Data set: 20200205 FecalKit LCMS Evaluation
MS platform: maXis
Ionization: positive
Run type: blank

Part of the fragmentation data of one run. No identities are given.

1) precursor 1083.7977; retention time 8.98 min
(102.9850, 3)
(155.0394, 3)
(165.9072, 4)
(170.9468, 3)
(313.1730, 27)
(342.7657, 4)
(381.1827, 4)
(395.1714, 4)
(429.8387, 3)
(550.2991, 4)
(552.3551, 3)
(553.3877, 100)
(554.3950, 33)
(555.3929, 9)

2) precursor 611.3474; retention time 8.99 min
(83.0321, 6)
(107.9377, 5)
(123.0142, 9)
(237.1163, 5)
(313.1681, 28)
(314.1780, 10)
(333.1986, 5)
(553.3883, 100)
(554.3843, 20)
(555.3882, 12)
(609.2610, 8)
(609.3399, 24)
(609.4925, 5)
(611.3422, 15)

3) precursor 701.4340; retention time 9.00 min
(237.1020, 8)
(251.1130, 10)
(273.0972, 8)
(351.1741, 10)
(352.8140, 7)
(371.0937, 9)
(400.8805, 8)
(685.7043, 9)
(698.9969, 9)
(699.1524, 8)
(699.3566, 8)
(699.4738, 8)
(699.5522, 13)
(701.4351, 100)

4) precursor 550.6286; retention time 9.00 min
(95.0559, 2)
(263.1819, 2)
(298.3345, 6)
(299.3397, 7)
(305.1263, 3)
(313.1730, 25)
(314.1731, 10)
(315.1739, 3)
(381.1490, 2)
(489.3159, 2)
(547.4774, 2)
(548.4142, 2)
(548.6160, 2)
(550.6281, 100)

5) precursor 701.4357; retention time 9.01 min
(151.0556, 3)
(196.8435, 4)
(207.0811, 4)
(255.0970, 5)
(323.1363, 4)
(335.2810, 3)
(352.7928, 4)
(355.0713, 11)
(359.0284, 4)
(371.0907, 5)
(603.8876, 3)
(699.3188, 5)
(699.5415, 4)
(701.4335, 100)

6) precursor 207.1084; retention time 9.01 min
(83.0292, 24)
(90.9462, 7)
(123.0578, 11)
(124.0576, 26)
(131.0250, 8)
(135.0632, 8)
(148.0638, 10)
(149.0660, 8)
(150.0453, 12)
(151.0898, 8)
(165.0909, 79)
(166.0747, 14)
(166.0960, 15)
(207.1055, 100)

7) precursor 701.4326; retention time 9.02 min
(139.0849, 2)
(164.0901, 2)
(183.0309, 2)
(213.0005, 2)
(295.1472, 3)
(320.8638, 3)
(325.1281, 2)
(533.2651, 2)
(697.0298, 2)
(698.4911, 2)
(699.3936, 3)
(699.5298, 2)
(699.5980, 4)
(701.4323, 100)

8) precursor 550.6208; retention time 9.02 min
(80.9144, 2)
(193.0566, 2)
(233.0996, 2)
(237.0969, 2)
(293.0251, 2)
(298.3351, 12)
(313.1695, 2)
(325.0518, 2)
(351.3304, 2)
(365.2217, 2)
(367.2152, 2)
(417.0081, 2)
(548.7886, 2)
(550.6262, 100)

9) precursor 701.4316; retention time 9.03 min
(177.0621, 1)
(223.0483, 1)
(307.0829, 1)
(309.1745, 1)
(336.1710, 1)
(356.0673, 1)
(359.7867, 1)
(363.1067, 1)
(375.0117, 1)
(471.4177, 1)
(665.0023, 1)
(698.9929, 1)
(699.4907, 1)
(701.4321, 100)

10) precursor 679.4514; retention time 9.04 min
(80.9159, 20)
(209.0627, 14)
(377.2675, 12)
(383.1342, 22)
(495.2582, 14)
(511.2576, 19)
(512.2636, 13)
(549.3029, 13)
(550.3171, 17)
(605.3696, 22)
(623.3989, 13)
(663.4569, 12)
(677.3533, 12)
(679.4514, 100)

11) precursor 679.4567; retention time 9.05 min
(301.1544, 33)
(313.1195, 45)
(327.0685, 62)
(365.1945, 33)
(383.1393, 37)
(389.2967, 36)
(437.1816, 40)
(440.1940, 33)
(493.2409, 33)
(511.2615, 100)
(621.3438, 35)
(623.3878, 79)
(624.3881, 43)
(677.5197, 41)

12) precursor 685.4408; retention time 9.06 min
(165.0705, 14)
(261.1363, 11)
(267.1186, 16)
(291.1648, 12)
(345.2621, 12)
(346.9662, 13)
(351.8250, 12)
(406.1931, 13)
(511.4010, 12)
(683.3103, 20)
(683.4450, 14)
(683.5537, 11)
(683.6257, 14)
(685.4333, 100)

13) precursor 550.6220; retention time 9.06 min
(121.0418, 2)
(223.0558, 1)
(237.0974, 2)
(267.1025, 2)
(296.2812, 1)
(298.3328, 8)
(299.3386, 3)
(319.2170, 2)
(343.1771, 1)
(363.1917, 1)
(385.1720, 2)
(416.9733, 1)
(548.3805, 2)
(550.6267, 100)

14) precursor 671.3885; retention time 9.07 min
(123.0187, 10)
(195.0019, 10)
(252.8650, 9)
(329.1195, 9)
(337.1578, 10)
(355.0521, 12)
(367.2500, 8)
(465.7440, 8)
(567.4581, 8)
(668.3022, 12)
(669.3086, 9)
(669.3542, 14)
(669.4694, 8)
(671.3854, 100)

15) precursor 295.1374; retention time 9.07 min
(90.9482, 64)
(97.0720, 67)
(124.0983, 59)
(145.0380, 66)
(155.0810, 59)
(166.1102, 77)
(179.0840, 77)
(205.0629, 64)
(233.1026, 88)
(235.1169, 82)
(237.0922, 95)
(243.1991, 77)
(254.2665, 79)
(293.1673, 100)

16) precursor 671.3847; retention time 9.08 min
(111.0191, 4)
(113.0323, 3)
(181.9658, 3)
(198.8468, 4)
(241.0810, 3)
(305.1746, 3)
(356.1652, 4)
(373.2140, 4)
(407.2955, 3)
(553.2875, 3)
(669.3022, 6)
(669.3412, 5)
(669.4679, 5)
(671.3854, 100)

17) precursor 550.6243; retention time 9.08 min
(101.0309, 1)
(137.0365, 3)
(179.0818, 2)
(181.0654, 3)
(193.1017, 1)
(251.1199, 2)
(253.1047, 2)
(267.1070, 2)
(298.3357, 7)
(299.3340, 3)
(313.0110, 2)
(313.1627, 2)
(353.2179, 2)
(550.6260, 100)

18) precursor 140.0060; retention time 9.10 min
(80.9162, 21)
(82.9127, 4)
(100.0300, 4)
(140.0089, 100)

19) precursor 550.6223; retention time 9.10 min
(139.0118, 1)
(221.1030, 2)
(267.1143, 2)
(298.3343, 8)
(299.3339, 1)
(300.8004, 2)
(328.2320, 1)
(342.1937, 2)
(345.1124, 1)
(382.1241, 1)
(383.1356, 1)
(385.1747, 2)
(506.9508, 1)
(550.6268, 100)

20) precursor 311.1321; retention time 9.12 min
(82.9147, 16)
(111.0592, 15)
(111.0711, 15)
(121.0770, 32)
(137.0333, 16)
(179.0464, 17)
(183.0429, 23)
(185.8677, 16)
(237.0944, 51)
(249.0968, 18)
(309.1259, 37)
(309.1549, 60)
(309.2007, 15)
(311.1365, 100)

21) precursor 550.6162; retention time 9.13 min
(80.9161, 34)
(99.0142, 17)
(122.0786, 17)
(138.0436, 22)
(296.3199, 18)
(298.3376, 100)
(299.3411, 20)
(316.9608, 17)
(342.0580, 17)
(371.1617, 28)
(383.1515, 25)
(490.2295, 17)
(491.2441, 18)
(548.4857, 37)

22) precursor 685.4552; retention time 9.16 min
(107.9385, 67)
(133.0720, 61)
(147.9769, 63)
(190.8871, 65)
(195.0728, 77)
(216.9968, 55)
(223.1109, 52)
(223.8981, 78)
(237.0962, 71)
(351.1112, 67)
(497.2614, 89)
(683.3909, 94)
(683.5692, 100)
(683.6197, 66)

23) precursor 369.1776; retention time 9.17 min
(80.9181, 21)
(123.0165, 15)
(124.0605, 16)
(177.0685, 15)
(179.0909, 15)
(183.0501, 33)
(198.8444, 14)
(237.0965, 18)
(307.1394, 19)
(307.1692, 16)
(367.1657, 80)
(367.2023, 30)
(367.3693, 14)
(369.1805, 100)

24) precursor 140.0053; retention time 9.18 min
(80.9168, 13)
(123.0534, 2)
(140.0076, 100)

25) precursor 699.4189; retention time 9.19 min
(165.0690, 8)
(239.8818, 8)
(267.1067, 10)
(274.9222, 7)
(285.1520, 9)
(293.1240, 8)
(355.1873, 9)
(444.2165, 10)
(528.2289, 9)
(697.3438, 12)
(697.4653, 10)
(697.5421, 10)
(697.6022, 9)
(699.4178, 100)

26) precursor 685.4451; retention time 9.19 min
(123.0153, 8)
(197.0601, 12)
(236.0922, 9)
(392.9750, 8)
(398.1910, 9)
(481.2440, 9)
(561.1271, 10)
(599.5856, 9)
(672.2808, 8)
(682.4983, 8)
(683.1310, 11)
(683.3352, 9)
(683.5443, 9)
(685.4369, 100)

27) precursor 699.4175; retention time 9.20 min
(156.9293, 13)
(190.9864, 13)
(251.1198, 26)
(261.0550, 14)
(293.1205, 23)
(329.1400, 15)
(425.2372, 14)
(445.1151, 15)
(620.9921, 15)
(671.3855, 15)
(697.3174, 22)
(697.3795, 29)
(697.5187, 15)
(699.4191, 100)

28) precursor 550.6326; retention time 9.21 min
(132.9638, 1)
(137.0347, 1)
(181.0651, 2)
(186.0551, 1)
(209.0661, 1)
(295.1398, 2)
(296.3242, 2)
(298.3348, 11)
(383.1639, 1)
(397.1931, 1)
(423.1966, 1)
(508.0055, 1)
(548.3825, 1)
(550.6260, 100)

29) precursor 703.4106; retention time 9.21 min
(90.9461, 18)
(124.0600, 19)
(269.1152, 15)
(311.1371, 15)
(402.1621, 14)
(439.1928, 18)
(551.3326, 16)
(628.3258, 15)
(671.3876, 100)
(672.3956, 24)
(700.3909, 15)
(701.4424, 43)
(701.6125, 28)
(703.4092, 66)

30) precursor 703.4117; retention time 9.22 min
(137.0296, 10)
(437.1935, 8)
(439.2011, 12)
(483.2214, 10)
(495.2704, 8)
(645.3654, 13)
(646.3747, 10)
(671.3848, 88)
(672.3961, 24)
(673.3853, 11)
(701.4235, 26)
(701.5417, 10)
(701.5741, 14)
(703.4148, 100)

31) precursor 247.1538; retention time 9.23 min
(80.9174, 10)
(124.0617, 100)
(125.0641, 11)
(148.0622, 4)
(165.0922, 5)
(189.0960, 4)
(206.1219, 4)
(247.1530, 14)

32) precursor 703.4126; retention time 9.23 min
(175.0128, 4)
(315.1049, 3)
(363.1714, 4)
(439.2003, 6)
(483.2239, 3)
(495.2583, 3)
(607.3835, 3)
(645.3638, 10)
(671.3876, 57)
(672.3871, 30)
(673.3976, 6)
(685.3868, 4)
(701.4353, 7)
(703.4110, 100)

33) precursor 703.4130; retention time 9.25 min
(209.0597, 8)
(255.0995, 8)
(383.1907, 9)
(385.1661, 8)
(641.5423, 8)
(645.3642, 7)
(646.3664, 8)
(671.3864, 100)
(672.3932, 64)
(673.4051, 11)
(686.4230, 10)
(700.5949, 10)
(701.4213, 8)
(703.4129, 91)

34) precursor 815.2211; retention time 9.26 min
(80.9157, 18)
(147.0429, 27)
(221.0645, 34)
(239.0765, 22)
(265.0049, 19)
(266.9819, 40)
(281.0363, 64)
(299.0534, 55)
(339.1238, 23)
(346.9627, 22)
(355.0597, 100)
(356.0653, 35)
(429.0765, 18)
(542.3029, 20)

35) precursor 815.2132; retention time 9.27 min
(147.0436, 46)
(221.0665, 19)
(237.0942, 30)
(299.0526, 34)
(301.0520, 20)
(355.0622, 100)
(356.0580, 40)
(369.1783, 24)
(381.1812, 24)
(473.2336, 17)
(504.1036, 19)
(771.7105, 24)
(813.5991, 22)
(813.6767, 20)

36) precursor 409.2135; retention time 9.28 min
(80.9152, 16)
(122.0680, 13)
(124.0614, 17)
(193.0669, 14)
(209.0574, 12)
(221.0606, 12)
(233.0918, 13)
(293.1302, 13)
(349.2228, 13)
(351.1697, 17)
(407.1913, 37)
(407.2282, 12)
(407.2719, 27)
(409.2106, 100)

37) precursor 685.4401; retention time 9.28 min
(110.0827, 9)
(181.0640, 8)
(269.1224, 13)
(277.1636, 9)
(279.1573, 10)
(295.1107, 12)
(323.1594, 8)
(327.1873, 8)
(425.1727, 8)
(590.5681, 8)
(626.7224, 10)
(644.9676, 9)
(683.8347, 9)
(685.4357, 100)

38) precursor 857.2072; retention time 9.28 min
(195.0803, 11)
(209.0577, 7)
(255.1097, 6)
(307.2379, 7)
(354.1226, 6)
(357.0567, 8)
(486.1438, 7)
(641.0148, 8)
(688.4531, 6)
(723.0775, 7)
(853.7309, 10)
(855.2120, 100)
(855.4756, 7)
(857.2136, 39)

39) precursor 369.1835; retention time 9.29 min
(80.9165, 23)
(123.0155, 55)
(137.0343, 47)
(177.1421, 20)
(179.0849, 20)
(181.0650, 34)
(183.0435, 24)
(187.0570, 22)
(197.0605, 31)
(237.0928, 39)
(367.1047, 22)
(367.1641, 100)
(367.2000, 44)
(367.3816, 19)

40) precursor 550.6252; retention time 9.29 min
(94.0133, 2)
(181.0619, 1)
(266.0595, 1)
(267.1138, 2)
(293.1253, 3)
(293.1705, 2)
(296.3214, 2)
(298.3353, 6)
(299.3351, 2)
(383.1562, 1)
(483.9578, 1)
(548.3760, 1)
(548.6197, 1)
(550.6262, 100)

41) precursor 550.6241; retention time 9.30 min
(101.0953, 1)
(123.0158, 3)
(134.9798, 2)
(207.0817, 1)
(209.0605, 2)
(251.0850, 1)
(298.3340, 11)
(299.3410, 4)
(311.1152, 2)
(321.0291, 1)
(394.9608, 2)
(539.3417, 2)
(548.5177, 2)
(550.6252, 100)

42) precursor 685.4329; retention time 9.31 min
(140.9688, 6)
(181.0627, 6)
(209.0618, 6)
(253.1024, 7)
(255.0193, 6)
(269.1263, 7)
(341.1479, 6)
(367.2154, 6)
(369.1716, 6)
(383.1667, 7)
(514.9628, 6)
(682.3521, 6)
(683.4324, 11)
(685.4377, 100)

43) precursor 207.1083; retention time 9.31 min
(80.9166, 8)
(83.0323, 28)
(111.0903, 7)
(119.0558, 4)
(123.0530, 7)
(124.0593, 5)
(148.0642, 35)
(150.0431, 13)
(165.0920, 100)
(166.0742, 27)
(167.1600, 5)
(180.9596, 8)
(182.9617, 4)
(207.1095, 68)

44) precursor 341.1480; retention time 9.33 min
(80.9155, 14)
(109.0730, 15)
(123.0152, 10)
(183.0461, 8)
(209.2003, 8)
(253.0876, 11)
(272.9579, 8)
(281.1594, 9)
(295.1715, 9)
(322.3051, 24)
(339.1600, 9)
(339.2116, 9)
(339.3351, 100)
(341.1465, 60)

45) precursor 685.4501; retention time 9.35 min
(151.1288, 68)
(192.9908, 62)
(198.9822, 70)
(211.0678, 77)
(218.9748, 66)
(250.1037, 71)
(292.9659, 62)
(345.1710, 79)
(353.1503, 74)
(397.1927, 82)
(403.1111, 70)
(441.2069, 77)
(518.9872, 100)
(683.5293, 70)

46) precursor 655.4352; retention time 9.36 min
(123.0153, 19)
(162.8960, 17)
(193.0673, 23)
(197.0634, 25)
(207.0459, 17)
(209.0671, 16)
(271.1110, 17)
(357.1413, 17)
(369.2936, 19)
(445.2661, 73)
(460.2948, 20)
(461.2979, 35)
(653.2972, 35)
(655.4321, 100)

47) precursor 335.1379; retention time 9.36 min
(80.9152, 32)
(81.0401, 56)
(90.9464, 32)
(123.0163, 44)
(151.9876, 35)
(167.1252, 41)
(235.1310, 30)
(249.0948, 28)
(268.2526, 39)
(277.1248, 59)
(319.1470, 29)
(321.3074, 28)
(333.1883, 38)
(335.1371, 100)

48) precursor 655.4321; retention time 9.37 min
(181.0672, 16)
(197.0574, 18)
(200.8530, 9)
(339.1314, 9)
(349.1238, 8)
(369.1755, 10)
(386.2138, 9)
(445.2626, 56)
(446.2675, 11)
(460.2863, 38)
(469.8753, 9)
(487.1891, 9)
(653.3278, 23)
(655.4316, 100)

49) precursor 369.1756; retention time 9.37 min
(123.0154, 43)
(137.0334, 21)
(139.0438, 16)
(175.1342, 16)
(195.0790, 18)
(221.0961, 16)
(237.0941, 58)
(284.7919, 18)
(284.9951, 18)
(300.8454, 16)
(311.1122, 21)
(367.1698, 73)
(367.3714, 19)
(369.1798, 100)

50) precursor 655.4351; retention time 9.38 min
(179.0614, 5)
(279.1099, 4)
(371.1793, 5)
(403.1874, 5)
(417.2316, 6)
(445.2701, 43)
(446.2669, 16)
(447.2696, 5)
(460.2863, 47)
(461.2883, 13)
(608.2715, 5)
(653.2878, 4)
(653.3501, 8)
(655.4324, 100)

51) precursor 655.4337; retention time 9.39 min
(181.0609, 2)
(221.0963, 2)
(329.1464, 2)
(417.2364, 8)
(445.2660, 25)
(446.2758, 6)
(447.2681, 3)
(459.2645, 2)
(460.2930, 27)
(461.2904, 12)
(463.2984, 2)
(653.3094, 3)
(653.3430, 3)
(655.4325, 100)

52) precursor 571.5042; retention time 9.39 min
(164.0005, 9)
(169.0286, 10)
(295.1049, 12)
(309.0191, 9)
(327.1942, 9)
(345.1003, 10)
(353.1756, 9)
(450.0046, 8)
(528.9858, 10)
(532.9616, 9)
(568.3079, 13)
(568.5703, 11)
(569.2974, 15)
(571.5046, 100)

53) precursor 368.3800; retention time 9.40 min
(123.0178, 12)
(137.0338, 12)
(177.0666, 11)
(181.0646, 9)
(205.1059, 6)
(209.0692, 7)
(235.1175, 8)
(237.0890, 9)
(279.1430, 7)
(293.1232, 6)
(311.1118, 8)
(366.1596, 8)
(366.3642, 7)
(368.3805, 100)

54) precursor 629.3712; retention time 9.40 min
(94.9804, 12)
(123.0185, 18)
(124.0645, 18)
(160.1409, 14)
(195.0796, 13)
(237.0939, 19)
(268.1174, 12)
(296.1456, 12)
(341.1482, 19)
(381.1802, 13)
(626.2872, 13)
(627.2883, 33)
(627.5388, 13)
(629.3735, 100)

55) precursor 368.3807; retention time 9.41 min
(80.9170, 20)
(95.0169, 7)
(123.0155, 20)
(137.0330, 17)
(177.0669, 9)
(179.0495, 10)
(193.0617, 7)
(197.0616, 10)
(209.0620, 6)
(221.0667, 7)
(295.1417, 7)
(307.1394, 11)
(366.1419, 8)
(368.3804, 100)

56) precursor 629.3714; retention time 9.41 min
(123.0188, 17)
(197.0652, 15)
(203.0224, 14)
(221.0972, 14)
(317.1623, 14)
(324.7885, 15)
(345.1580, 15)
(381.1801, 22)
(626.5098, 24)
(627.2942, 28)
(627.3505, 24)
(627.4343, 15)
(627.5376, 24)
(629.3699, 100)

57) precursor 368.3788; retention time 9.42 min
(123.0166, 27)
(125.0670, 12)
(177.0721, 10)
(181.0665, 25)
(183.0425, 15)
(209.0705, 12)
(210.0762, 10)
(221.0625, 15)
(237.0958, 32)
(266.0891, 10)
(320.8701, 11)
(366.1451, 10)
(366.3677, 13)
(368.3796, 100)

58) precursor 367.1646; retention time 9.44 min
(80.9179, 33)
(123.0175, 31)
(137.0333, 25)
(180.0553, 17)
(181.0616, 25)
(197.0586, 17)
(237.0954, 29)
(261.1381, 18)
(311.1392, 16)
(365.1135, 16)
(365.1530, 21)
(365.1890, 18)
(365.2220, 19)
(367.1655, 100)

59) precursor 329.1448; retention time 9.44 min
(124.0239, 44)
(135.0179, 48)
(137.0320, 51)
(181.0635, 69)
(183.0418, 44)
(188.9961, 42)
(197.0610, 90)
(205.0389, 48)
(251.1119, 42)
(253.0900, 100)
(255.1079, 42)
(271.1032, 67)
(327.1353, 100)
(327.1667, 71)

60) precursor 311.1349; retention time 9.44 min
(80.9184, 19)
(138.0394, 24)
(138.8816, 10)
(179.0544, 13)
(181.0641, 33)
(182.0682, 11)
(193.0683, 12)
(195.0795, 13)
(237.0976, 28)
(251.1089, 16)
(253.0855, 10)
(309.1215, 33)
(309.1597, 35)
(311.1368, 100)

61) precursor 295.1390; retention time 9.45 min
(90.9476, 18)
(123.0139, 10)
(163.0465, 10)
(177.0647, 13)
(179.0445, 11)
(179.0890, 8)
(191.1300, 8)
(223.0763, 18)
(226.9374, 8)
(237.0965, 20)
(275.1592, 8)
(293.1243, 12)
(293.1989, 9)
(295.1418, 100)

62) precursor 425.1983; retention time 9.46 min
(123.0155, 23)
(163.0523, 27)
(179.0511, 29)
(181.0636, 31)
(193.0686, 21)
(195.0908, 35)
(223.0716, 34)
(235.1153, 45)
(237.0930, 75)
(253.0963, 20)
(267.1064, 20)
(351.1672, 28)
(423.1969, 98)
(423.2266, 100)

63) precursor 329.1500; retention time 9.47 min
(82.9145, 12)
(124.9953, 6)
(137.0323, 11)
(183.0399, 6)
(184.0554, 5)
(197.0550, 11)
(239.0860, 6)
(244.0854, 5)
(255.1045, 7)
(269.0843, 5)
(327.1339, 9)
(327.1681, 19)
(327.2024, 7)
(329.1478, 100)

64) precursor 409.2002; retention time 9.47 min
(80.9166, 67)
(109.0733, 36)
(132.9694, 44)
(165.9017, 36)
(181.0624, 54)
(221.0624, 44)
(256.1094, 38)
(293.1594, 36)
(335.1652, 56)
(353.1736, 51)
(365.1833, 38)
(407.1837, 92)
(407.2276, 100)
(407.3337, 59)

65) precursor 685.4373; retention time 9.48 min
(123.0165, 6)
(154.0328, 5)
(211.0810, 5)
(237.0932, 5)
(251.1080, 6)
(273.1179, 5)
(293.0327, 5)
(323.1354, 5)
(353.1778, 5)
(395.2199, 6)
(403.1549, 6)
(567.2049, 5)
(683.5759, 6)
(685.4376, 100)

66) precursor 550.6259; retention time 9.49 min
(80.9157, 1)
(169.0236, 2)
(216.9095, 2)
(262.9812, 2)
(271.1030, 2)
(289.0983, 1)
(293.1174, 1)
(295.1351, 1)
(298.3347, 15)
(299.3394, 2)
(355.1727, 1)
(506.9428, 1)
(548.2869, 1)
(550.6276, 100)

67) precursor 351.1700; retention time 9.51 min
(123.0620, 18)
(124.0613, 37)
(178.1395, 15)
(179.0495, 20)
(181.0684, 29)
(191.0827, 22)
(237.0873, 18)
(249.1272, 14)
(293.1799, 15)
(315.1774, 16)
(334.2676, 15)
(349.1587, 44)
(349.1907, 47)
(351.1651, 100)

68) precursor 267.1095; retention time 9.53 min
(80.9169, 17)
(83.0518, 10)
(95.0581, 6)
(97.0733, 8)
(191.1188, 7)
(205.0545, 8)
(206.1026, 6)
(209.0627, 11)
(210.8731, 8)
(233.1410, 8)
(235.1216, 6)
(250.0565, 7)
(265.0863, 9)
(267.1070, 100)

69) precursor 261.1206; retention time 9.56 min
(104.9644, 71)
(124.0655, 53)
(126.0413, 83)
(132.0312, 64)
(150.0774, 66)
(151.0581, 63)
(161.0770, 80)
(164.0883, 100)
(165.0624, 58)
(191.0088, 49)
(192.9823, 59)
(203.0298, 46)
(220.1503, 71)
(237.0696, 68)

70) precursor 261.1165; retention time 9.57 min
(138.0754, 6)
(149.0332, 6)
(172.0970, 7)
(174.0156, 6)
(176.9956, 7)
(187.9938, 6)
(205.0238, 11)
(214.0184, 7)
(220.1587, 6)
(251.8929, 6)
(261.1164, 100)

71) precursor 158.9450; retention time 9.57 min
(90.9463, 100)
(102.0654, 27)
(103.0658, 12)

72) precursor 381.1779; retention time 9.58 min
(80.9161, 24)
(137.0346, 18)
(139.0143, 17)
(184.8750, 16)
(207.0491, 18)
(220.1268, 15)
(223.0764, 20)
(319.2106, 22)
(321.1504, 25)
(323.1761, 14)
(379.1654, 23)
(379.2140, 29)
(379.2795, 24)
(381.1828, 100)

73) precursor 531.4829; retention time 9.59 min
(102.9846, 12)
(183.0435, 16)
(207.0788, 12)
(209.0609, 15)
(226.9323, 17)
(255.1000, 14)
(329.1637, 14)
(429.1178, 12)
(529.2478, 15)
(529.2726, 16)
(529.3522, 15)
(529.3760, 20)
(529.4669, 20)
(531.4861, 100)

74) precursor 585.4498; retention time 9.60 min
(179.0430, 20)
(209.0573, 25)
(231.0414, 16)
(247.0380, 17)
(283.1366, 19)
(298.9116, 16)
(301.0862, 18)
(341.1433, 18)
(392.2234, 20)
(525.2916, 17)
(582.6993, 17)
(583.2723, 29)
(583.3275, 48)
(585.4462, 100)

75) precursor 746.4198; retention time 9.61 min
(90.9506, 16)
(176.9904, 16)
(216.9048, 17)
(267.1034, 16)
(409.1778, 16)
(631.3287, 16)
(635.8911, 16)
(685.6362, 18)
(703.4797, 16)
(743.4315, 23)
(743.5979, 19)
(744.4447, 17)
(744.6218, 28)
(746.4137, 100)

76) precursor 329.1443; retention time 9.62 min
(79.9913, 33)
(82.9131, 50)
(90.9465, 58)
(95.0194, 32)
(124.9922, 39)
(145.0778, 30)
(183.0432, 34)
(252.1213, 38)
(255.1060, 75)
(283.0858, 41)
(288.0609, 31)
(327.1222, 78)
(327.1610, 100)
(327.1966, 84)

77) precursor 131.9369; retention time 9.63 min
(86.0656, 9)
(103.9262, 11)
(121.9405, 100)
(122.9454, 3)
(123.9392, 4)
(131.9375, 65)

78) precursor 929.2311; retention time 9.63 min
(132.9628, 11)
(231.0451, 15)
(247.1554, 12)
(269.1305, 12)
(279.1861, 11)
(281.0339, 18)
(290.9474, 12)
(337.1300, 11)
(367.1234, 14)
(447.1198, 15)
(643.5383, 12)
(819.2299, 13)
(847.6902, 11)
(929.2316, 100)

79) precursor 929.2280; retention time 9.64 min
(203.0157, 11)
(267.9839, 13)
(281.0404, 24)
(357.0611, 19)
(369.0586, 16)
(372.0949, 23)
(373.1096, 16)
(445.1153, 22)
(519.1171, 13)
(613.3433, 13)
(764.1772, 13)
(927.2801, 12)
(927.5137, 21)
(929.2333, 100)

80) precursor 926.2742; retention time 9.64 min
(207.0166, 55)
(266.9807, 37)
(281.0376, 82)
(284.9966, 49)
(299.0428, 70)
(309.0851, 36)
(341.0133, 84)
(355.0651, 100)
(358.0624, 37)
(359.0165, 52)
(371.0916, 79)
(429.0877, 46)
(445.1163, 42)
(922.6428, 32)

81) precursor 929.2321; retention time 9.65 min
(266.9868, 7)
(297.0682, 7)
(341.0046, 11)
(355.0588, 19)
(356.0576, 11)
(357.0566, 14)
(371.0927, 30)
(372.0918, 9)
(373.0946, 9)
(429.0834, 11)
(445.1113, 12)
(446.1138, 10)
(447.1103, 8)
(929.2271, 100)

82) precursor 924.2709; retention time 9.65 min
(207.0136, 33)
(223.0474, 19)
(266.9874, 23)
(281.0402, 35)
(282.0362, 19)
(284.9988, 39)
(341.0075, 37)
(355.0597, 100)
(359.0247, 24)
(371.0913, 58)
(372.0912, 30)
(373.0907, 22)
(429.0878, 27)
(445.1134, 20)

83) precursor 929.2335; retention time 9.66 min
(285.9983, 5)
(299.0491, 5)
(355.0609, 10)
(356.0623, 7)
(357.0588, 6)
(361.0256, 5)
(371.0929, 10)
(372.0942, 8)
(429.0823, 5)
(445.1252, 5)
(446.1192, 8)
(447.1135, 5)
(926.2707, 7)
(929.2306, 100)

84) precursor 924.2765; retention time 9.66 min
(207.0142, 31)
(266.9848, 60)
(281.0377, 22)
(284.9982, 26)
(341.0109, 31)
(355.0598, 69)
(356.0633, 46)
(357.0562, 22)
(359.0147, 21)
(371.0942, 100)
(372.0909, 20)
(429.0844, 54)
(445.1118, 43)
(924.2729, 23)

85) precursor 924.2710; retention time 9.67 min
(223.0427, 30)
(225.0288, 30)
(281.0408, 37)
(299.0477, 37)
(341.0094, 46)
(355.0623, 60)
(356.0679, 28)
(359.0232, 36)
(371.0915, 100)
(372.0914, 42)
(373.0927, 27)
(429.0817, 72)
(430.0908, 33)
(445.1131, 38)

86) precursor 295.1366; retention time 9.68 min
(90.9469, 100)
(104.9238, 32)
(121.0766, 31)
(123.0173, 73)
(158.9420, 46)
(166.0665, 43)
(181.0627, 34)
(223.0771, 37)
(226.9402, 50)
(235.1155, 38)
(237.0965, 64)
(254.9660, 30)
(293.1288, 73)
(293.1972, 47)

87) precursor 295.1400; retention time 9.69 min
(90.9466, 16)
(123.0155, 18)
(158.9431, 17)
(179.0470, 14)
(181.0610, 28)
(226.9309, 16)
(235.0769, 16)
(235.1174, 16)
(236.0791, 11)
(237.1032, 18)
(238.0975, 9)
(254.2643, 10)
(293.1231, 18)
(295.1396, 100)

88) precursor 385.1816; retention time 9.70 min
(90.9469, 37)
(123.0146, 85)
(165.0314, 36)
(177.0706, 23)
(197.0613, 57)
(216.9041, 25)
(237.0944, 44)
(253.0917, 33)
(255.1057, 47)
(327.1675, 34)
(383.1617, 100)
(383.1943, 88)
(383.2455, 25)
(383.2788, 70)

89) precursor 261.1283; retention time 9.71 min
(90.9480, 59)
(91.9541, 55)
(123.0586, 100)
(124.0600, 48)
(147.0960, 71)
(189.0801, 64)
(192.8672, 55)
(200.9541, 86)
(202.0535, 57)
(205.0380, 77)
(205.0993, 73)
(206.1003, 71)
(217.0637, 63)
(221.1410, 61)

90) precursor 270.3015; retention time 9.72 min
(82.9143, 11)
(112.9320, 6)
(122.0759, 6)
(129.0339, 8)
(130.0597, 7)
(179.0563, 7)
(186.2037, 10)
(195.0866, 7)
(197.0567, 18)
(197.0818, 7)
(209.0900, 7)
(211.0704, 9)
(254.2386, 8)
(270.3015, 100)

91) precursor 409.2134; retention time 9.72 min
(80.9154, 25)
(123.0167, 41)
(179.0837, 31)
(181.0646, 16)
(207.0843, 14)
(233.0955, 21)
(237.0962, 20)
(291.1442, 14)
(323.1352, 19)
(407.1591, 22)
(407.1962, 73)
(407.2325, 45)
(407.3170, 23)
(409.2112, 100)
